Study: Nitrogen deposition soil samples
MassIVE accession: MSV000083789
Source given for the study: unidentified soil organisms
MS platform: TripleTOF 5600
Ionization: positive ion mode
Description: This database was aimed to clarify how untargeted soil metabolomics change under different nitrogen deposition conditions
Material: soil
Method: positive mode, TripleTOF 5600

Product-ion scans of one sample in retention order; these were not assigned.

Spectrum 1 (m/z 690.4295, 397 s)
133.088:48 316.231:74 317.233:149 318.214:224 318.243:486 395.185:999 395.212:83 628.437:420 630.237:210

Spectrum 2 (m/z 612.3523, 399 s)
73.048:65 81.071:69 107.049:197 117.093:62 133.063:153 147.079:92 163.075:569 177.090:178 181.087:141 193.083:303 268.992:62 280.264:238 281.278:96 316.225:472 317.220:68 318.240:136 334.235:209 357.063:216 525.287:524 525.310:87 571.280:999 571.306:91

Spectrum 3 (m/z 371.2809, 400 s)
73.048:451 74.096:184 74.101:98 81.074:154 93.070:55 129.060:227 248.992:316 250.968:362 265.033:512 267.004:999 279.226:48 355.068:835 371.280:165

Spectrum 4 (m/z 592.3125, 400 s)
81.067:33 83.050:33 85.067:167 149.055:133 191.071:327 209.080:999 277.228:182 278.256:243 280.240:61 293.134:715 294.238:500 295.249:782 296.256:94 297.270:440 546.276:85 575.365:175

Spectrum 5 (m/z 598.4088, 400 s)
41.041:59 80.051:82 83.051:239 101.063:69 227.089:344 228.096:103 245.102:250 282.274:154 319.236:122 320.254:999 327.140:41 327.154:124 329.159:290 471.198:198 489.196:252

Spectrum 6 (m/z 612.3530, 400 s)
133.065:242 145.064:168 147.076:170 163.072:446 181.087:282 193.086:194 205.121:150 221.092:234 223.131:313 266.993:171 282.053:235 301.148:243 316.233:186 317.234:747 343.167:194 361.181:266 525.267:160 525.294:841 525.320:240 571.271:167 571.292:999 595.330:512

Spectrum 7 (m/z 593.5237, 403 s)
81.069:53 95.085:54 123.121:61 147.122:53 161.132:37 165.125:38 179.142:49 195.139:31 243.214:80 245.220:35 261.228:77 263.239:125 278.251:116 279.231:488 280.259:374 296.259:999 298.275:38 298.288:57

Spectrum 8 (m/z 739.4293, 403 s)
115.073:27 129.057:71 147.065:30 251.179:105 269.191:217 269.210:27 281.222:14 287.203:98 377.271:64 395.279:74 395.297:140 413.291:67 413.309:269 415.235:17 453.334:71 595.327:61 623.468:83 722.469:67 722.494:167 722.519:67 739.428:999

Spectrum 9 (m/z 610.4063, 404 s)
73.051:133 147.061:40 147.118:54 222.089:99 245.231:35 263.230:397 267.001:254 279.229:111 280.262:999 281.051:112 296.252:115 298.281:154 355.064:522 355.078:314 575.357:53

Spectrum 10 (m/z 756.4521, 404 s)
85.028:59 147.062:58 251.181:38 269.180:40 269.194:237 287.200:218 377.297:249 395.294:319 395.316:32 413.301:228 413.320:65 461.277:138 595.320:39 710.471:43 710.498:599 739.394:153 739.424:999 739.454:437

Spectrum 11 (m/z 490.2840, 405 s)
105.070:47 116.969:222 195.037:999 280.253:153 319.263:122 444.244:96 455.339:97

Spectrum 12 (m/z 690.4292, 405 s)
89.061:106 100.114:35 316.228:123 318.242:999 395.167:582 395.189:891 619.429:129

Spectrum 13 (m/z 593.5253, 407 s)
85.065:43 243.217:56 261.226:82 278.242:45 279.232:448 280.241:31 280.263:115 296.259:999

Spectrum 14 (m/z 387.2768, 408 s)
57.036:340 91.055:429 105.069:922 107.048:776 121.064:825 121.098:165 121.106:330 147.079:637 159.114:189 163.076:575 171.076:589 263.141:730 277.213:999

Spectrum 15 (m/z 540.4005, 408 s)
318.240:999 522.334:466

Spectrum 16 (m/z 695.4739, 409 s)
86.099:78 142.159:80 215.100:87 334.136:123 352.175:63 384.245:99 438.301:35 511.306:114 551.411:40 580.404:81 582.383:163 596.417:82 649.446:86 667.503:87 695.466:999

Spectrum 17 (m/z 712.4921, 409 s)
213.167:139 269.230:31 280.267:42 320.264:51 342.211:88 369.092:37 415.150:116 415.219:103 417.189:39 417.215:39 465.297:41 483.320:91 578.369:46 596.393:46 596.416:46 596.447:93 650.456:48 677.455:33 695.468:999 695.525:134

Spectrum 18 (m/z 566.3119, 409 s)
95.087:31 107.051:82 109.103:99 135.081:37 145.064:340 163.075:282 177.087:378 199.075:44 211.074:46 263.237:609 280.240:370 280.261:999 297.263:82 311.258:222

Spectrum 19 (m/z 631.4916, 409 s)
281.272:31 290.270:47 291.264:32 303.153:97 316.222:115 318.239:575 319.237:50 319.251:74 320.251:124 333.199:68 333.221:51 333.236:77 334.210:999 336.245:51

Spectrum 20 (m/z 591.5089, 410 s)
81.071:30 95.087:54 237.188:34 261.225:34 277.216:41 279.232:428 294.244:114 296.258:999

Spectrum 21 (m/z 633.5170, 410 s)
256.267:41 262.184:55 278.257:42 279.228:198 296.260:204 318.245:189 319.241:30 320.256:999 321.253:76 335.123:62 335.212:47 335.229:31 336.132:148 336.199:78 336.233:860 337.222:47 338.256:31

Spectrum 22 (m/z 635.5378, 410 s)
95.090:49 121.100:37 136.062:118 137.098:59 149.129:41 165.129:87 175.148:89 245.224:185 263.239:164 275.236:336 279.227:56 280.267:999 296.254:160 303.237:206 320.260:121 321.222:30 321.243:515 321.269:151 325.152:183 338.269:819 340.258:218

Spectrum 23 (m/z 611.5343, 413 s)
81.072:45 95.086:42 100.112:36 133.102:73 149.137:42 151.149:44 161.132:40 165.163:37 179.182:42 184.171:47 221.088:40 245.229:206 263.237:264 264.239:54 279.229:70 280.263:919 281.265:153 296.256:83 297.252:41 316.225:999 318.241:645 319.248:59

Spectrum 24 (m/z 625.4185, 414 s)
261.219:65 279.229:205 296.255:999 330.165:66 512.329:55

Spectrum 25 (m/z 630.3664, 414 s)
105.076:36 265.122:56 290.267:236 315.199:31 318.237:999 334.210:142 335.121:317 335.223:143 595.419:85

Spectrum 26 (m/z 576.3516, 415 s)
81.072:144 86.096:93 123.116:333 149.028:49 167.118:285 195.115:224 279.235:134 280.269:999 296.261:138 308.193:281 318.250:143 393.234:159 425.283:248 576.353:721

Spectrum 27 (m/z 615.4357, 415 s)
318.240:999 319.241:108 320.253:109

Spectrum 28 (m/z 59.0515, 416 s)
41.040:58 42.012:82 43.021:999 53.004:62 59.050:75

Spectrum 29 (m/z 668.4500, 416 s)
85.068:60 95.089:105 243.214:135 279.218:162 279.237:415 296.257:999 318.231:39 650.394:110 668.447:447

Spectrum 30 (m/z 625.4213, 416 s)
121.063:34 147.110:56 159.080:77 163.074:88 195.141:64 279.231:664 296.261:999 312.291:54 330.171:140 625.426:154

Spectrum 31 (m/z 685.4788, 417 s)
278.237:122 279.229:207 296.259:999 341.011:108 373.191:169 390.218:144 390.285:86 667.619:113 668.469:113

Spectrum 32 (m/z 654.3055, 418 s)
105.072:14 107.052:101 133.064:177 145.065:185 157.065:18 163.076:214 219.102:83 297.269:72 307.134:25 329.127:76 357.355:132 359.264:53 637.478:35 654.309:999

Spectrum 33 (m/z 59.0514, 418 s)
41.043:108 42.014:74 43.021:999 59.052:88

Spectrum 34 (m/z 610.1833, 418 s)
67.057:52 81.070:40 93.070:37 95.090:50 133.100:44 245.224:50 263.240:186 266.986:63 279.234:213 280.231:64 280.263:999 281.050:150 296.248:175 296.261:394 297.262:198 298.266:154 315.205:91 355.068:418 610.183:95

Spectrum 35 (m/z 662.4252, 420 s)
163.074:51 168.135:68 201.108:37 277.178:55 279.229:66 289.231:90 296.262:34 303.158:999 303.188:116 307.234:92 318.236:585 319.217:71 325.225:107 325.240:190 325.261:71 365.236:176 366.226:101 367.145:51 616.499:98 627.380:99 662.435:34

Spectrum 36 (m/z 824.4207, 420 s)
137.059:117 253.083:550 280.267:67 285.110:864 291.101:63 425.197:255 451.148:57 451.163:64 461.195:57 483.178:704 527.198:61 529.235:92 529.302:138 529.349:246 553.247:94 585.242:999 603.257:90 687.317:754 705.297:71 705.338:71 783.396:75 824.413:230

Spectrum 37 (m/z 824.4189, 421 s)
137.059:85 161.058:46 217.086:160 253.078:87 253.089:246 263.234:310 280.260:350 285.113:630 291.104:264 296.268:125 323.129:456 359.130:138 425.202:188 451.141:155 483.186:781 585.245:834 603.273:45 687.308:143 687.325:999 687.346:96 789.501:205 824.414:623

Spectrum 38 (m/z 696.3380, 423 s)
131.047:259 137.060:33 149.024:259 149.059:207 161.059:108 163.076:217 281.074:686 281.097:95 301.147:147 313.105:999 331.123:103 415.243:288

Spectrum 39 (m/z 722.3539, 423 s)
131.049:165 161.065:140 163.076:210 179.075:67 215.070:307 279.109:50 307.093:847 339.123:999 357.132:113 362.272:38 441.196:63 441.210:42

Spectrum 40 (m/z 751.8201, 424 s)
41.044:147 69.034:571 155.068:382 241.102:119 242.107:179 281.099:386 296.267:66 384.129:75 453.184:327 625.232:96 625.263:288 700.293:305 735.488:416 751.819:999

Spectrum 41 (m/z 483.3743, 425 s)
97.103:167 109.096:531 217.079:999 279.234:850 437.259:354 483.370:373

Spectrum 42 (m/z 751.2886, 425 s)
69.034:135 155.076:253 297.261:350 383.089:53 539.213:126 751.295:999

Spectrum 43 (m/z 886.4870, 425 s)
219.146:46 247.150:35 295.143:84 301.193:78 349.189:84 394.207:120 394.226:97 448.250:133 465.294:39 493.273:60 496.265:50 541.271:104 595.318:76 612.361:78 640.343:203 739.429:85 742.401:194 787.416:69 841.454:39 841.484:39 858.493:223 886.486:999

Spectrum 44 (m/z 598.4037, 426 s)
281.269:139 282.281:65 283.282:49 301.145:38 320.231:106 320.253:999

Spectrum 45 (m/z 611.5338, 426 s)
95.085:62 109.097:84 123.116:74 128.139:86 141.127:125 170.154:132 183.142:46 186.145:58 245.229:93 246.233:53 261.220:150 263.240:178 278.243:99 279.217:85 279.237:91 280.231:49 280.261:999 281.264:85 296.260:680 297.261:637 357.067:112 463.211:55

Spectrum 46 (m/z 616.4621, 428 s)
318.240:731 319.243:999 320.255:103 321.256:76 599.441:31 616.456:53

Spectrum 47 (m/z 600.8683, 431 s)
74.061:84 84.082:688 86.095:315 195.113:136 308.206:849 340.252:179 387.253:96 421.256:299 421.286:399 472.804:423 556.322:115 569.871:871 578.824:819 583.864:999 583.896:118 592.347:355

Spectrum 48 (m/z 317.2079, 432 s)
55.058:84 107.087:29 317.205:999

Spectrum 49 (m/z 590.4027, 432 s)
86.096:401 167.115:179 168.141:222 179.142:166 195.112:388 227.184:258 277.218:233 279.234:143 296.255:999 298.210:188 308.195:420 314.208:193 397.285:124 421.284:223 480.337:136 534.355:323 534.375:251 563.883:111 572.891:205 573.264:279 573.294:744 573.382:260

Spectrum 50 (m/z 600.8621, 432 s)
74.062:15 84.083:24 86.099:59 86.110:11 162.064:15 167.116:67 168.117:8 168.142:8 179.076:31 195.113:77 308.198:61 329.211:21 421.265:71 464.790:12 520.344:40 574.873:174 577.862:42 578.856:42 582.379:14 583.892:161 591.859:42 600.862:999

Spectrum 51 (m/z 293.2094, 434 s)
105.081:839 121.028:225 133.065:236 133.105:472 149.023:999

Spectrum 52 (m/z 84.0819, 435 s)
41.043:52 41.047:60 42.037:999 43.057:140 53.005:31 57.938:55

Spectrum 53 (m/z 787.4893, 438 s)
102.128:79 163.084:133 235.168:40 280.263:999 281.271:174 296.257:759 298.272:90 318.246:185 455.264:111 492.224:972 492.244:748 509.270:234

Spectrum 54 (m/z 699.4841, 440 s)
196.135:93 211.102:145 214.146:146 296.270:306 330.330:40 640.396:253 699.478:999

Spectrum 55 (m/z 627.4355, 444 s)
105.067:37 133.067:41 198.178:101 280.258:375 281.246:120 298.271:999 330.172:585 330.330:146 622.482:89 627.428:90

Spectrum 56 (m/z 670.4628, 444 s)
80.048:119 198.181:750 237.235:103 245.218:834 263.233:973 280.256:446 280.265:999 281.252:223 298.275:343 308.295:643 635.378:336

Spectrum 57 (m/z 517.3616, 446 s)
85.030:36 153.061:194 238.106:999 500.314:176

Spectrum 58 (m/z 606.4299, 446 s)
86.096:38 177.125:55 178.126:327 195.111:229 208.100:178 213.118:240 263.159:999 276.236:136 308.204:144 309.197:289 422.292:169 565.289:293 571.387:294 589.344:199

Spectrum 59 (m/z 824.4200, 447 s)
100.111:133 131.051:209 137.059:310 161.063:168 163.077:570 179.069:399 199.076:444 321.106:238 323.123:60 337.104:122 441.206:279 451.159:493 483.173:219 483.187:365 553.226:156 585.245:999 603.273:81 687.266:348 687.302:826 705.330:308 807.446:283

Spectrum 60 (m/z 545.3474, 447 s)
119.082:33 137.059:322 149.026:112 163.074:39 167.031:257 177.048:41 261.147:542 279.157:891 320.266:683 405.214:185 439.336:128 467.311:66 485.316:202 545.340:999
